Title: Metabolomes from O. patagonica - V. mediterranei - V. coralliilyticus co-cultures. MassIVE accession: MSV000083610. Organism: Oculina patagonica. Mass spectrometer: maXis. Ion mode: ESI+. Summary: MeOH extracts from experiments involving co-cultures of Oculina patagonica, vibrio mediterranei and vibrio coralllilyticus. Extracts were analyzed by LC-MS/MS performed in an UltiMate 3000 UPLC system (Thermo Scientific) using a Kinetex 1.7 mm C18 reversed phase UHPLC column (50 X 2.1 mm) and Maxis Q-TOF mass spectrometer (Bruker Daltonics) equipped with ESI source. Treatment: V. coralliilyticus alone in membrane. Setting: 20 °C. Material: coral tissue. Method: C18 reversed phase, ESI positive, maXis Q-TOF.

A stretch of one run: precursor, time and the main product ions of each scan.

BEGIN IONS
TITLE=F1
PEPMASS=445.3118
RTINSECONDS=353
98.982 10
168.079 10
204.885 13
216.121 7
217.071 10
225.053 9
302.177 10
317.172 11
323.224 12
341.070 8
341.235 10
347.177 6
359.247 13
383.182 10
401.171 12
419.178 14
422.410 7
431.150 9
445.313 100
END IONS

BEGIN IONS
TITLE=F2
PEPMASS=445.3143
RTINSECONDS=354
115.047 10
132.014 9
154.990 8
168.860 11
181.039 5
183.072 8
187.958 8
191.103 8
199.126 7
226.954 6
242.014 6
313.201 6
314.988 9
331.364 2
351.285 3
361.131 5
362.834 10
365.151 5
369.161 6
394.947 5
423.110 6
437.230 8
443.102 5
445.318 100
END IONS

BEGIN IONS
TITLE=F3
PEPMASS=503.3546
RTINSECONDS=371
130.160 9
211.025 8
214.844 6
234.869 8
259.094 6
291.911 7
312.287 5
335.129 9
353.125 6
355.003 7
357.169 7
359.246 5
361.080 7
389.802 8
391.197 10
437.185 9
439.158 3
503.351 100
END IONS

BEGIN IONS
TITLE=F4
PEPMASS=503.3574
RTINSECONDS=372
136.988 9
261.135 8
324.997 12
345.352 11
375.220 10
385.209 12
421.045 9
443.009 11
445.018 10
450.937 12
456.036 7
477.139 10
487.316 10
500.375 4
503.359 100
END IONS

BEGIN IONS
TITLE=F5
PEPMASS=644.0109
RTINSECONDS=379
175.996 16
241.136 10
252.274 13
262.254 21
263.245 17
285.167 6
309.237 10
309.264 8
314.857 11
337.288 7
342.725 10
359.055 9
373.307 8
403.263 7
498.463 8
500.297 5
500.467 12
500.495 17
501.484 10
502.499 15
505.103 8
518.462 18
519.515 6
521.083 19
542.046 9
544.523 13
602.011 13
642.428 7
644.011 100
END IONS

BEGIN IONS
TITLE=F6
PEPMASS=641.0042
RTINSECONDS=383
183.952 23
205.104 31
231.116 17
263.013 28
290.240 26
307.004 48
320.068 13
334.271 29
343.000 20
373.311 31
382.243 38
400.257 18
406.178 16
427.099 34
449.198 19
455.979 21
460.012 30
475.198 19
485.260 28
500.481 62
501.898 17
517.982 33
518.494 19
520.497 16
536.325 22
538.010 22
554.997 17
580.710 15
601.151 28
601.188 15
602.025 100
619.977 16
624.459 16
625.501 16
639.279 24
641.005 24
END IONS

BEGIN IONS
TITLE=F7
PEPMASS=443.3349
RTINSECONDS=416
188.984 11
194.018 9
201.096 8
205.131 7
217.078 9
222.048 11
248.869 9
278.087 9
284.258 10
298.193 8
307.001 6
329.202 5
359.263 7
363.232 6
443.338 100
END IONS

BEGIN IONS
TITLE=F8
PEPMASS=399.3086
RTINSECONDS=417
115.963 11
119.958 10
123.995 12
155.064 15
178.173 12
216.917 12
231.916 11
256.098 7
295.183 7
310.144 6
316.948 8
353.952 11
379.333 11
392.683 14
399.305 100
END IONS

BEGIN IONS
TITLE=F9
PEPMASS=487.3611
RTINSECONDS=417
146.013 9
250.977 10
253.152 9
275.119 8
298.910 11
360.983 9
364.165 8
365.148 8
388.271 5
393.132 12
419.187 15
484.377 9
487.357 100
END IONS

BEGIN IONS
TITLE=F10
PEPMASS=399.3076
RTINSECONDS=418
109.103 13
115.939 16
115.961 38
151.981 14
199.106 14
244.969 10
283.089 10
330.939 5
339.216 10
355.995 7
379.312 9
399.309 100
END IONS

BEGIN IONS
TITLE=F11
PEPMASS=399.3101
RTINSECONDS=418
130.979 8
133.977 7
216.014 12
226.907 9
267.950 12
272.117 11
292.989 15
294.906 10
295.195 7
306.143 11
312.009 9
373.933 8
395.966 8
399.308 100
END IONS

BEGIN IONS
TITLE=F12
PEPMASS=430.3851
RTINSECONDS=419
149.048 4
167.058 4
211.011 5
217.000 4
222.004 5
240.063 7
245.126 3
292.172 3
309.795 2
311.293 100
312.293 17
313.308 6
314.038 2
315.837 2
326.972 5
327.967 4
332.178 3
344.974 10
345.987 3
371.184 3
405.281 4
428.239 3
430.381 5
END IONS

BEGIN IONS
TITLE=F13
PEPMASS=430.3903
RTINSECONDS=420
150.975 6
156.995 7
311.263 5
311.297 100
312.257 7
312.297 21
312.923 4
319.395 4
326.970 14
344.977 7
359.047 7
364.804 6
365.006 4
368.831 4
413.257 7
END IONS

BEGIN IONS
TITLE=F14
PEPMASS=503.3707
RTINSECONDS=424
133.105 75
134.107 57
147.091 30
149.099 29
171.102 100
175.106 31
207.030 16
209.160 21
341.110 21
359.186 47
361.744 16
369.157 29
423.109 28
433.201 24
499.239 20
END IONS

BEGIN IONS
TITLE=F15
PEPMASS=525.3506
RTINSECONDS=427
98.979 13
165.086 12
173.076 11
225.868 10
260.804 7
293.061 10
327.201 8
341.300 15
347.177 10
361.137 8
386.150 8
389.253 9
405.104 10
417.813 10
467.244 8
481.170 10
482.254 7
503.287 6
507.307 8
509.251 8
523.321 10
525.356 100
END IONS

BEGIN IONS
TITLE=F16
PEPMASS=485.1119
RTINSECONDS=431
149.044 2
169.051 2
173.054 1
175.036 1
199.888 1
207.051 2
208.038 3
209.035 1
210.016 2
211.901 1
213.033 1
223.068 6
224.062 4
225.044 6
225.145 1
226.040 2
226.065 5
227.043 9
228.044 2
229.038 3
255.719 1
266.989 1
270.994 2
281.053 3
283.050 7
284.050 1
285.005 1
299.062 2
300.060 3
301.057 7
302.064 3
304.048 2
359.082 1
401.178 1
423.324 1
485.113 100
END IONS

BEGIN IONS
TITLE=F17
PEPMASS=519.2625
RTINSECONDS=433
136.932 14
187.992 11
189.010 12
224.067 12
251.051 7
252.057 9
300.971 6
307.109 7
346.966 11
359.086 10
363.166 10
364.175 6
392.004 11
419.242 10
449.259 15
479.165 5
517.374 9
519.260 100
END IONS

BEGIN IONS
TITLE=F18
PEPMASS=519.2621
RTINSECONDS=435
178.053 6
233.192 10
251.046 18
257.026 12
260.070 5
306.332 5
307.112 17
309.709 8
363.188 11
367.173 9
420.239 5
475.164 5
485.328 8
501.788 5
519.257 100
END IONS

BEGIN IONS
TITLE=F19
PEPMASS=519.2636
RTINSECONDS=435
173.096 6
192.843 6
235.089 4
251.052 15
289.191 11
307.078 11
324.985 5
331.198 7
363.197 8
427.186 7
443.058 7
517.352 14
519.263 100
END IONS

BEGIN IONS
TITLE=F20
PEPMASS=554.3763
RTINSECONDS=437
154.014 8
155.006 6
194.959 10
242.942 10
278.143 10
301.126 10
307.916 5
313.271 8
340.319 17
369.334 7
377.316 7
387.209 6
389.264 7
392.881 6
400.258 6
421.051 7
424.271 6
438.945 7
442.209 10
447.295 8
448.299 12
460.069 8
499.132 6
518.351 5
551.621 7
554.370 100
END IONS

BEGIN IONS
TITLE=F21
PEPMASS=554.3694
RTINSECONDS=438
136.021 5
159.137 6
160.004 5
212.982 6
255.152 5
285.168 5
285.960 5
331.216 9
366.340 5
367.181 5
381.252 13
389.256 5
433.261 6
447.309 3
497.282 6
506.346 5
515.258 4
551.623 4
554.365 100
END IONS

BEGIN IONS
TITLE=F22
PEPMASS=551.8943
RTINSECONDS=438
107.967 100
198.127 80
207.104 67
215.157 70
224.876 68
228.926 43
245.976 78
276.996 52
287.807 77
305.145 41
331.210 60
341.234 51
389.258 41
424.162 74
431.081 43
456.848 41
463.266 42
506.326 66
509.310 77
548.437 79
548.484 61
END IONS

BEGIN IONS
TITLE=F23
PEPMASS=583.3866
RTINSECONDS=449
178.897 24
215.078 12
312.257 20
319.207 30
387.227 28
397.329 20
447.297 21
456.008 14
467.247 14
475.935 13
476.010 23
512.100 18
526.173 19
539.282 25
558.021 21
559.017 41
564.392 25
583.382 100
END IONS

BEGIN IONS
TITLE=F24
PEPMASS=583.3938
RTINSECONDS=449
218.168 17
233.177 23
255.230 15
291.206 14
309.018 13
309.079 13
313.196 23
339.115 17
375.215 23
377.031 22
387.221 15
389.246 22
393.961 14
408.937 12
429.206 14
447.296 26
469.254 7
470.251 17
471.172 15
477.006 11
506.465 9
519.335 13
545.163 21
558.020 23
558.067 18
560.820 8
563.368 15
581.363 24
583.398 100
END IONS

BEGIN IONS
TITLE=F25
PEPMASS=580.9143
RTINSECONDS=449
111.047 76
187.143 68
230.125 45
331.213 61
338.817 50
379.259 52
389.314 42
447.287 100
448.305 27
470.410 74
503.311 45
524.284 48
525.192 64
526.014 42
538.261 29
558.019 27
END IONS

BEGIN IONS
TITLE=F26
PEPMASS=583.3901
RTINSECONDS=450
152.042 4
198.928 5
242.286 5
277.146 2
303.221 4
313.208 3
321.153 4
332.203 3
344.862 3
348.183 3
365.189 2
378.256 6
387.288 3
389.246 5
401.198 3
412.091 3
464.355 3
476.003 5
478.561 2
486.733 3
488.388 4
503.310 3
505.332 6
507.415 2
520.327 3
558.008 5
563.376 3
574.263 4
575.093 2
583.392 100
END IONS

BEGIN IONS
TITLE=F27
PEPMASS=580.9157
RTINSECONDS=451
221.141 52
297.840 71
314.215 45
325.276 60
331.201 36
332.226 72
349.207 37
354.241 49
369.948 48
389.262 52
427.954 39
447.284 32
493.053 43
505.352 47
505.388 66
520.262 34
543.140 39
563.363 61
577.355 100
577.422 59
578.494 47
END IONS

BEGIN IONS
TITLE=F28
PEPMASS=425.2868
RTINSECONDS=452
120.083 15
175.117 12
266.980 13
275.897 9
334.218 12
359.105 16
365.199 7
425.280 100
END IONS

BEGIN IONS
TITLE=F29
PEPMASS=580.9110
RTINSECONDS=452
120.043 57
157.121 36
226.054 57
255.166 60
310.085 42
310.237 42
325.272 36
331.206 100
387.226 28
413.955 47
419.310 47
447.300 49
448.298 23
448.941 45
505.333 34
520.236 36
END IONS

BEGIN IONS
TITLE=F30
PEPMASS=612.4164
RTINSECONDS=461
158.918 31
175.119 84
231.029 57
260.801 68
262.256 86
265.002 40
288.945 62
297.027 44
299.100 85
329.182 37
329.218 43
331.206 57
371.220 81
447.301 100
448.277 33
448.438 72
469.191 41
505.348 76
511.183 53
575.032 86
609.356 40
609.582 45
610.430 34
610.508 42
END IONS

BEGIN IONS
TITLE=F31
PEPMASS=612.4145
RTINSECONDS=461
117.085 7
186.846 4
255.059 8
294.957 2
313.199 7
359.204 3
372.961 6
387.223 7
422.255 4
431.312 6
445.275 4
505.331 3
553.178 7
603.401 4
610.450 4
610.864 2
612.413 100
END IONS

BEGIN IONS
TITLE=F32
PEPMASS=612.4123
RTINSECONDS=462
117.094 6
157.122 10
200.852 7
237.221 6
246.111 7
255.259 4
265.001 6
267.090 8
272.796 8
295.196 6
321.143 7
331.192 7
345.005 3
351.299 4
354.147 8
366.850 5
371.232 4
437.131 7
449.242 3
475.014 4
475.991 4
497.254 9
505.331 4
522.363 6
552.177 3
554.406 6
557.067 9
563.383 3
583.939 4
590.387 6
593.365 4
610.384 3
612.410 100
END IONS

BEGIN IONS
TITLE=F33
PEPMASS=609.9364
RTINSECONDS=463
164.910 39
175.133 44
176.151 52
197.120 36
226.938 48
234.969 52
257.185 37
257.960 60
295.106 68
310.172 70
329.217 45
337.998 38
349.195 22
354.239 50
377.237 52
383.229 34
388.230 36
389.254 100
393.815 41
496.265 36
506.287 35
513.127 26
533.201 24
563.372 31
END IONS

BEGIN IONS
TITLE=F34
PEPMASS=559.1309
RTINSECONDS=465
207.035 2
208.029 2
209.029 1
223.060 2
224.071 1
225.059 6
227.040 4
229.040 2
268.000 4
268.998 2
269.982 1
270.969 1
270.990 1
273.227 1
281.044 1
281.060 2
282.057 2
283.050 2
284.046 2
285.011 4
286.014 5
287.006 5
299.055 3
300.061 4
301.055 2
301.208 7
302.060 1
322.070 2
355.069 3
356.067 3
357.064 5
358.066 1
374.113 1
377.044 1
430.098 1
559.128 100
END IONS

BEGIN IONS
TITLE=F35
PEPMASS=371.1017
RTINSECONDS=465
111.044 6
149.044 4
150.055 6
169.035 6
207.246 6
223.063 5
225.048 8
248.984 4
250.967 10
252.969 6
265.130 6
266.959 5
266.999 87
268.000 21
268.979 23
269.741 3
269.982 11
271.940 5
278.977 12
281.054 19
282.052 6
285.010 100
285.293 2
286.007 38
287.010 12
288.018 5
299.062 34
300.064 11
302.063 5
303.017 5
305.279 5
355.073 14
367.766 4
END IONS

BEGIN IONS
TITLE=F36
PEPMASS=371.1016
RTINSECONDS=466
133.012 2
147.073 3
149.045 10
151.023 3
167.056 15
169.036 7
223.029 3
223.062 4
225.046 10
250.965 5
251.050 2
267.001 78
268.001 20
268.941 3
268.980 20
269.974 4
281.050 18
281.118 2
282.056 3
283.034 10
284.033 4
285.010 100
286.010 35
287.011 11
287.998 3
288.988 2
298.981 2
299.062 32
300.061 3
301.056 9
303.029 6
305.006 3
339.040 2
355.070 11
356.068 6
357.067 2
END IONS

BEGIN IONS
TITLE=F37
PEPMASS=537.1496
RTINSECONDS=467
147.092 6
149.048 5
151.025 7
167.053 5
207.033 19
223.063 34
224.066 23
225.044 52
226.042 11
227.032 6
233.236 8
241.075 6
243.788 7
266.999 57
268.983 10
281.050 19
282.053 9
283.033 6
285.009 93
286.009 9
287.012 13
299.070 27
300.070 16
301.062 15
307.013 7
341.019 8
342.022 6
355.023 6
355.071 100
356.069 44
357.064 14
359.029 12
371.108 6
372.107 5
373.078 9
535.262 11
END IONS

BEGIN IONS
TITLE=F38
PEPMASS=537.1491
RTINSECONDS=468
129.989 18
179.040 13
196.977 16
210.098 14
222.042 17
223.064 44
223.102 15
224.066 12
225.033 27
226.042 13
226.257 12
227.033 15
248.130 16
262.259 12
266.008 11
267.001 36
268.983 16
281.051 18
283.054 11
283.277 17
285.011 19
286.018 11
287.019 15
290.130 13
299.066 61
300.059 28
326.984 13
341.026 11
355.072 100
356.069 32
369.150 18
371.801 13
448.203 11
478.200 11
517.266 12
519.376 16
END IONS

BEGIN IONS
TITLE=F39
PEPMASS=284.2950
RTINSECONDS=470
109.074 12
109.106 17
118.064 12
125.093 12
130.125 7
135.119 10
163.118 9
172.166 10
175.100 8
177.163 4
186.179 12
191.181 11
211.142 9
215.891 11
247.234 8
267.291 12
284.292 100
END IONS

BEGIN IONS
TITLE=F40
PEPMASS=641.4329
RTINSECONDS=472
97.103 14
117.092 7
121.012 13
150.023 6
217.049 6
227.133 6
246.226 10
262.258 11
311.292 11
339.274 6
356.225 6
356.741 11
360.069 7
362.999 5
371.193 8
374.216 8
375.237 5
391.286 5
447.281 8
475.297 7
500.477 11
500.685 5
501.489 6
503.268 7
518.490 7
520.484 7
545.507 5
551.293 9
563.373 8
600.459 5
600.967 6
601.152 8
638.602 9
639.254 10
639.424 6
641.434 100
END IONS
